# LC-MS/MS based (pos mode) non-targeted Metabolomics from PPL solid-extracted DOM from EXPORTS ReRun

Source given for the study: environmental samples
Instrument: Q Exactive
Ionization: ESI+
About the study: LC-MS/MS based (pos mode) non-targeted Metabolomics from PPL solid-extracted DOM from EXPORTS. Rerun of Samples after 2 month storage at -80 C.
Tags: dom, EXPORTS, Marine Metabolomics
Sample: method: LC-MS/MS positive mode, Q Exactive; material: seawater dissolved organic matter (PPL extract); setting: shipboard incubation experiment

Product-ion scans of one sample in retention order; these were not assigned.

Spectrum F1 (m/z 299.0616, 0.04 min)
73.0475 16
91.0580 13
127.1191 13
220.2473 31
268.9964 32
285.0282 64
299.0620 100

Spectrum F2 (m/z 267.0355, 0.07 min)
73.0474 90
91.0578 100
174.2120 10
218.2487 65
229.0028 29
252.9843 28
265.0198 20
267.0329 20

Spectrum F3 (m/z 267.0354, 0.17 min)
73.0474 89
89.8848 9
89.9205 9
91.0578 100
108.9168 8
140.9692 8
229.0006 31
247.0101 15
252.9833 27
265.0209 17
267.0333 19

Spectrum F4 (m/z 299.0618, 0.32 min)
73.0473 4
84.9601 3
131.9297 7
149.9401 13
255.8802 5
266.9985 5
281.0518 7
283.0303 20
299.0618 100

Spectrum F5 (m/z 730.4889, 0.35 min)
72.8804 1
74.0971 100
147.1855 14
183.1624 83
185.1591 18
216.9940 12
217.0206 3
292.2279 4
294.2241 2
303.3339 3
401.2893 2
403.2924 2
615.6417 1
673.8250 1

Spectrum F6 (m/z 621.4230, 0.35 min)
57.0706 1
74.0971 100
90.9070 1
147.1853 12
183.1624 43
185.1594 10
223.1649 2

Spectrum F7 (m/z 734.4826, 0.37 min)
74.0971 100
103.9580 5
126.0689 4
147.1855 14
183.1623 57
185.1596 57
186.8888 4
434.9025 5

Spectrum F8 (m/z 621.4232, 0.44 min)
74.0970 100
147.1855 12
183.1621 47
185.1589 10
188.8154 2
591.1122 2

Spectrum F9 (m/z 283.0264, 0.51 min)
159.0665 1
162.9935 2
172.9787 2
186.0609 5
187.0624 4
190.9888 15
191.9892 4
200.9733 9
204.0193 1
204.0688 1
218.9837 100
219.9847 15
232.0154 16
241.9535 2
241.9986 3
259.9644 4
260.0106 15
262.9601 3
268.9773 3
277.9745 1
283.0280 1

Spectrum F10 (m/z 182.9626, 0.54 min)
68.9828 2
86.0091 1
86.9932 3
98.9782 8
104.0197 2
105.0037 3
113.9640 3
116.9885 19
126.9727 4
131.9742 1
134.9990 56
144.9832 13
153.0095 34
154.9673 2
160.0461 1
160.0642 2
160.0819 4
162.9938 100
172.9781 10
178.0744 2
178.0925 1
181.0043 1

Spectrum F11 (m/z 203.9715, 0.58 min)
68.9828 7
82.0143 8
83.0148 19
86.9933 12
100.0248 26
101.0256 65
105.0035 10
110.0090 4
118.0350 10
119.0361 31
128.0195 28
146.0299 11
162.9491 4
169.9971 4
179.9812 7
180.9599 69
180.9822 42
193.9873 9
197.9912 14
198.9261 20
198.9703 13
198.9924 100

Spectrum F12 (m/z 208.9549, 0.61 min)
80.9484 37
82.9454 52
85.0576 5
138.0083 6
138.8531 5
140.0558 6
158.0655 35
176.0773 24
180.9602 17
186.0611 79
204.0724 18
208.9550 100

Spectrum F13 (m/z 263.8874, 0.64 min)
64.0164 100
80.9487 16
82.9455 5
92.1071 3
98.9193 3
107.8967 3
163.0121 3
258.8834 5

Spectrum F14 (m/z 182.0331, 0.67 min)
58.9541 11
76.9649 1
99.9803 23
100.0246 2
102.0219 2
117.9907 87
120.0330 2
136.0011 100
141.0063 5
159.0170 12

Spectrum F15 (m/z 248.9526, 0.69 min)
68.9829 4
80.9485 21
82.9453 6
86.9933 5
88.9909 3
96.9222 25
100.0246 6
105.0037 3
110.0088 9
112.0066 4
128.0195 55
129.0211 3
130.0167 28
146.0300 13
148.0269 8
184.9103 5
202.9206 100
211.9528 11
220.9313 71
225.9367 42
238.9418 6
243.9477 21

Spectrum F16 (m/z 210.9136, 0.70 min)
80.9482 9
82.9455 100
89.0517 6
160.0640 11
182.9574 7
188.0591 22
206.0716 6

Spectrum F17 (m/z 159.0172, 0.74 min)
58.9540 12
64.0166 1
76.9650 2
94.9757 1
99.9803 20
114.0661 1
114.0917 3
117.9907 79
118.0351 1
131.0858 1
136.0011 100
141.0066 2
154.0115 5
159.0170 5

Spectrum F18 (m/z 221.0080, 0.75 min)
55.0551 2
64.0165 4
73.0475 5
80.9483 8
82.0144 16
91.0579 6
95.0285 2
100.0248 45
111.0804 1
118.0351 22
124.8974 2
126.8957 2
136.0452 7
156.9656 2
161.9712 2
179.9812 51
197.9707 4
197.9919 100
216.0029 5
221.0076 2

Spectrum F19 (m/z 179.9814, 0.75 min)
58.9988 1
82.0144 32
100.0248 100
118.0352 48
123.0405 2
141.0511 1
156.9651 3
161.9712 1
174.9756 5
179.9813 29

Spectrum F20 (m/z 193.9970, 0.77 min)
73.0139 2
74.0969 7
77.0090 2
82.0144 36
91.0243 5
96.9955 5
100.0248 100
100.9086 2
109.0354 2
113.9637 8
118.0351 48
131.9744 6
156.9648 2
163.9858 4
170.9805 3
176.1091 3
179.9812 45
181.9966 5
188.9918 14

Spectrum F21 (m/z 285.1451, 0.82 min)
56.0502 2
124.0753 2
152.0716 3
155.0192 3
164.9206 100
173.0301 6
190.9883 5
197.0921 12
198.9761 2
223.0657 4
224.1150 5
225.1229 7
226.1455 7
239.1023 8
239.1395 4
249.1041 3
252.1101 6
253.1190 2
267.1363 5
267.1723 3
270.1213 10
285.1454 89

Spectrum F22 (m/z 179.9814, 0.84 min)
58.9989 2
82.0144 34
100.0248 100
118.0352 49
121.0650 2
123.0406 2
134.0966 2
141.0509 1
156.9652 3
162.0904 4
163.0610 1
174.9759 5
179.9812 31

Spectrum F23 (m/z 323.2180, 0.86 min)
57.0706 11
64.0164 4
74.0971 100
98.0609 5
138.0549 19
141.1868 4
158.0823 4
168.0651 18
180.1143 9
180.8941 11
191.1177 11
214.9553 13
218.1026 6
232.1085 6
232.9677 7
237.9718 25
255.9823 11
295.2812 4
305.1132 11
305.1506 7
317.9297 5

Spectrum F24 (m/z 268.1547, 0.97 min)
67.0368 2
72.0813 2
74.0970 17
117.9908 3
119.9878 2
124.0755 2
136.0009 3
148.1119 2
153.0033 10
164.9203 3
168.1015 2
171.0140 88
176.1102 13
190.1219 2
194.1178 5
195.0502 4
208.1321 10
221.1195 2
221.1421 2
222.1485 3
250.1289 20
268.1532 100

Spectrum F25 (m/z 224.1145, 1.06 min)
128.0191 4
152.0692 4
155.9747 10
156.9812 2
159.9447 2
162.0900 2
164.1054 3
177.9568 7
178.0845 2
178.1220 2
181.0709 2
191.0779 2
200.9232 6
200.9718 4
206.0795 3
206.1166 2
206.1524 2
209.0908 67
209.1114 2
218.9340 4
218.9831 2
224.1119 100

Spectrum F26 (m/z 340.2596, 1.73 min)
69.0705 17
74.0971 7
79.0547 3
96.0813 62
97.0647 4
113.1077 25
114.0917 100
131.1179 2
209.1650 65
221.1137 4
226.1920 7
227.1756 46
227.2009 2
228.1602 7
248.0918 3
276.0873 4
294.0991 3
304.0811 3
322.0883 6
322.1290 3
322.2484 37
340.2577 77

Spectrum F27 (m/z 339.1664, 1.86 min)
74.0969 3
137.0708 9
153.0655 8
154.0979 9
164.0815 4
182.0925 4
197.0553 7
209.0558 21
226.0822 91
236.0668 4
249.1706 8
250.1550 4
267.1813 14
275.0964 3
277.1663 20
293.1153 5
293.1596 6
295.1735 4
307.1287 3
321.1056 8
321.1530 15
339.1643 100

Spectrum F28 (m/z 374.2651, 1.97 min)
57.0706 5
69.0704 8
70.0657 12
74.0971 40
84.0811 14
85.0653 7
95.0498 9
96.0811 7
102.0917 6
112.0757 12
114.0917 100
132.1019 16
220.0701 14
228.1592 18
244.1547 35
245.1861 21
261.1802 23
339.1069 8
356.1579 6
356.2536 15
357.2376 24
374.2634 80

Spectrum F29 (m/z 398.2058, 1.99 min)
74.0970 6
172.0391 1
190.0477 8
208.0586 27
219.8821 2
249.1464 2
267.1552 28
285.1219 21
285.1657 46
303.1319 100
326.1478 3

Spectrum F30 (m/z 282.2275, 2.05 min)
57.0707 6
74.0970 100
84.0807 3
110.0604 2
152.0703 2
162.0910 4
175.0734 2
190.0852 3
204.1007 3
218.0805 4
218.1182 2
218.8208 3
218.8461 5
224.1097 6
232.0957 3
236.0899 6
246.0749 2
246.1131 2
264.0493 2
264.0869 5
264.1232 7
264.1949 4

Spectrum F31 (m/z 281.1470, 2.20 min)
153.0999 11
186.0615 1
263.1239 3
281.1464 100

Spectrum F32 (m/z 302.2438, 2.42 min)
57.0706 9
70.0657 1
74.0970 100
84.0449 2
96.0451 2
100.0761 2
110.0598 1
128.0709 1
152.1069 12
162.0910 5
176.1069 2
180.1020 51
194.1177 9
197.1285 44
197.1494 2
211.1444 5
214.0899 1
258.1495 2

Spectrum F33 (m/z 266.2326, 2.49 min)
57.0706 8
60.0451 5
74.0970 100
96.0811 4
107.0856 5
135.0805 3
148.0753 3
160.0764 3
174.0917 4
176.1070 3
178.0858 4
192.1016 8
206.0815 6
220.0972 7
220.1339 3
225.0062 3
230.1179 3
234.0856 3
234.1121 41
238.1089 4
248.0925 9
248.1273 11

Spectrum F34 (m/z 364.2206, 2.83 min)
74.0971 12
83.0495 2
97.0288 2
110.0592 2
126.9979 2
152.0699 2
159.0794 2
162.0905 2
215.1067 2
258.1141 2
272.0978 2
286.1085 2
292.1980 3
300.0855 3
300.1233 3
303.3315 3
318.0966 2
318.1360 4
318.2072 2
346.1302 5
346.2097 54
364.2178 100

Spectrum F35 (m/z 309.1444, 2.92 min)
74.0969 21
86.0604 26
119.0857 22
131.0852 25
145.1009 23
147.0801 24
163.9893 29
173.0962 23
175.0751 25
175.1114 24
189.0906 26
203.0701 21
203.1063 23
217.0855 31
221.2557 24
245.0811 22
245.1190 21
263.0931 21
263.1396 30
277.1187 22
291.1327 40
309.1430 100

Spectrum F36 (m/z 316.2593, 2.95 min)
57.0706 6
74.0970 64
98.0604 3
110.0602 3
114.0916 5
152.1070 32
166.1229 2
176.1070 13
194.1176 100
211.1441 70

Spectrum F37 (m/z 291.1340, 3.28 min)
114.0917 23
124.0759 48
133.1013 12
145.1011 10
157.1015 13
161.0967 8
173.0961 10
175.0761 8
175.1119 10
185.0957 14
189.0899 13
199.1120 12
200.1075 10
227.1068 10
228.1019 13
231.1027 11
245.1292 100
246.1133 22
248.1282 11
273.1217 25
274.1064 18
291.1330 88

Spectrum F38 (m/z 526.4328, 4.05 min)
55.0550 2
83.0861 4
100.1124 44
111.0444 3
114.0916 3
127.0867 2
128.0708 4
139.0866 5
140.0706 2
182.1540 12
209.1648 38
210.1487 38
226.1914 13
227.1755 4
228.1595 4
308.2695 1
326.2800 8
335.2439 2
336.2278 12
417.3225 2
435.3327 35
453.3431 100

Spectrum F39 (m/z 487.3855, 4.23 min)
69.0706 1
74.0970 5
96.0813 3
113.1077 3
114.0916 100
115.0756 2
132.1021 4
169.1329 3
170.1176 3
209.1650 3
218.1230 2
218.1496 2
227.1755 8
228.1595 31
245.1860 11
282.2173 2
283.2015 5
340.2596 5
341.2435 20
358.2692 3
396.2859 9
414.2964 25

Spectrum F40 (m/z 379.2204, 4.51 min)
74.0970 5
114.0915 6
119.0855 4
157.1012 4
173.0961 4
185.0964 4
189.0911 3
199.1121 4
217.1225 4
220.2146 3
227.1068 4
241.1204 5
259.1334 3
269.1175 4
287.1280 5
315.1227 5
315.1596 4
333.1331 4
347.1939 100
361.1285 5
361.2094 29
379.2209 74

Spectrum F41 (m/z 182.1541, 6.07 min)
56.9430 3
57.0648 3
58.9542 4
70.0657 3
72.9375 14
90.9482 7
92.9434 3
97.9690 5
99.9802 6
112.9668 3
113.9639 39
117.9907 19
131.9743 20
136.0011 20
139.9828 4
141.9592 6
154.0736 5
155.9748 9
159.0159 3
159.9694 12
177.9559 5
182.1540 100

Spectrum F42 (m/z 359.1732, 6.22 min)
69.0703 4
74.0970 5
96.0810 4
101.0601 3
107.0858 3
114.0916 100
118.0419 22
119.0855 3
144.0211 10
199.1116 3
211.1116 4
214.0993 81
218.1685 5
218.1950 4
225.1269 5
239.1430 3
242.1382 3
253.1225 3
267.1386 3
295.1325 3
313.1419 3
313.1794 3

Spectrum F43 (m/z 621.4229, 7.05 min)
54.9143 2
57.0705 3
63.9801 3
68.0811 2
74.0970 100
96.8908 3
126.0938 3
147.1856 8
183.1624 41
185.1592 13
258.8855 3
303.9110 3
328.1829 2
454.8670 3

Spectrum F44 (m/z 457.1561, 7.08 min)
57.0706 13
64.0910 2
69.0705 2
74.0971 100
75.1003 4
95.0499 2
105.0697 3
109.1025 2
114.0918 3
133.1013 2
157.1011 2
165.1145 3
187.1107 2
189.0908 2
191.1402 2
208.1517 2
225.1349 3
277.1310 2
303.3377 2
320.0135 9
352.0409 6
405.4714 2

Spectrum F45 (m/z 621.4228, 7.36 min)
74.0970 100
114.0911 3
147.1851 9
158.9479 2
183.1625 43
185.1600 11
321.2343 2
336.0437 2

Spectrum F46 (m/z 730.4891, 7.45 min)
74.0970 100
147.1854 12
183.1623 87
185.1593 18
271.0939 3
292.2284 6
371.8491 3
390.3650 3
401.2874 3
465.4420 3
630.3773 3

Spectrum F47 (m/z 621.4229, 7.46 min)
57.0705 3
62.9346 2
74.0971 100
147.1858 7
169.1551 2
179.1500 2
183.1624 48
185.1594 10
218.2750 14
258.9769 2
303.3458 3

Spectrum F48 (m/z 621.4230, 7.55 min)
73.0584 2
74.0971 100
132.8823 2
147.1850 12
183.1623 48
185.1596 11
303.3240 5
461.7289 2
512.2539 3
518.2477 2

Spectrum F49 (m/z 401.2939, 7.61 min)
57.0707 2
74.0970 100
75.1002 3
79.0620 2
95.0864 3
105.0705 2
114.0923 3
147.1853 4
159.1169 3
173.1312 3
183.1622 13
197.1322 2
207.1174 2
209.9222 3
303.3286 4

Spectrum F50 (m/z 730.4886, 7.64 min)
57.0706 3
73.9110 3
74.0970 100
114.0916 4
120.8380 3
147.1863 14
183.1622 98
185.1595 12
194.8664 3
198.2116 3
219.9514 11
230.9414 3
292.2272 4
294.2268 4
403.2885 4
541.9257 3
549.4646 3

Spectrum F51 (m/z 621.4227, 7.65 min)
52.9120 3
74.0970 100
147.1849 7
183.1625 50
185.1588 13
219.1128 6
219.1388 11
303.3410 3
505.3029 3

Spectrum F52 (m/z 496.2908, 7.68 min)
57.0706 11
74.0970 100
122.8607 2
219.2190 11
249.0731 3
437.0679 3

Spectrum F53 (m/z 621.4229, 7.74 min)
57.0706 3
74.0971 100
147.1858 7
183.1624 43
184.1651 2
185.1595 12
249.8383 2
324.2434 3

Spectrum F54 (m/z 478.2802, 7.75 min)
57.0705 11
74.0970 100
303.3129 3
339.8856 2

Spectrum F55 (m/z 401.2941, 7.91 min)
57.0705 3
74.0971 100
77.0460 2
95.0862 3
109.0648 2
114.0491 2
147.1858 4
149.0964 2
183.1626 11
237.1271 2
317.6583 2
336.2462 2

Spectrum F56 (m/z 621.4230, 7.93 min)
74.0970 100
77.1037 2
147.1854 8
183.1624 43
185.1593 12
303.3380 3
392.0510 2
550.5695 2

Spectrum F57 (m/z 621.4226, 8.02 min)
57.0706 2
74.0970 100
90.0925 2
147.1857 8
163.0478 2
183.1624 49
185.1595 13
303.3216 4

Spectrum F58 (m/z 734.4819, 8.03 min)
64.0779 5
74.0971 100
147.1857 10
183.1623 39
185.1594 36
349.1664 4
392.7981 5
403.2878 5
725.3973 4

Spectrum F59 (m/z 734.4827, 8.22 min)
74.0970 100
132.0487 5
147.1852 14
183.1622 42
185.1591 38
203.9958 5
303.3174 7
303.3513 5
390.8235 5

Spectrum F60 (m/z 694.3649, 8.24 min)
57.0706 12
69.0338 2
73.9917 1
74.0970 100
87.0446 1
103.0396 3
217.1403 13
303.3324 3
450.2516 1
520.3429 2
